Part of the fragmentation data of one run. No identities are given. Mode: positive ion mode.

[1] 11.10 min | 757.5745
strong (>30%): 757.575
medium (5-30%): 227.194 228.201 323.250 337.096 445.233 753.602 754.611 755.515 755.575

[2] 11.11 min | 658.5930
strong (>30%): 309.276
medium (5-30%): 310.280 311.268 311.292 345.240 401.228 403.234 655.490 656.483 656.526

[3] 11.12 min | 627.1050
strong (>30%): 117.090 175.132 233.175 389.251 447.291 505.335 563.376 621.417 624.467 625.467

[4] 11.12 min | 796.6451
strong (>30%): 227.199 796.636
medium (5-30%): 133.083 228.201 283.260 310.285 794.646
weak (<5%): 115.075 291.235 447.282

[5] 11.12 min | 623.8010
strong (>30%): 117.090 175.132 211.096 233.173 389.248 445.277 447.288 505.328 563.372 621.418

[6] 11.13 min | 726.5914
strong (>30%): 262.253 723.570 724.578 726.599
medium (5-30%): 85.035 90.976 165.109 175.132 227.128 397.376

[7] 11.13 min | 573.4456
strong (>30%): 261.144 573.447
medium (5-30%): 261.112 262.149 287.163 289.178 317.202 337.104 411.361 412.365

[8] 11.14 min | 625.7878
strong (>30%): 115.075 117.091 175.132 233.174 291.216 389.253 447.292 505.333 563.376 621.417

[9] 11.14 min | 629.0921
strong (>30%): 283.262 409.269 447.290 505.338 621.415 629.094
medium (5-30%): 175.131 233.175 389.248 563.372

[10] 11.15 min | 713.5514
strong (>30%): 713.551
medium (5-30%): 227.195 307.265 323.257 429.265 501.401 645.443 709.590 710.596 711.581

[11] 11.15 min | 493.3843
strong (>30%): 381.260 493.381
medium (5-30%): 211.236 269.132 270.139 293.113 376.961 382.262 384.263 490.376

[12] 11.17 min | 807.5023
strong (>30%): 337.103 493.386 494.387
medium (5-30%): 283.261 338.106 495.391
weak (<5%): 284.268 308.270 381.257 805.640

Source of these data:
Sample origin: Homo sapiens
Instrument: maXis
Study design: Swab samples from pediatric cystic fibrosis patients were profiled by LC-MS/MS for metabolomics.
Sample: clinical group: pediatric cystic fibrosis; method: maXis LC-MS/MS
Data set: Pediatric CF samples
Tags: Cystic fibrosis, pediatric
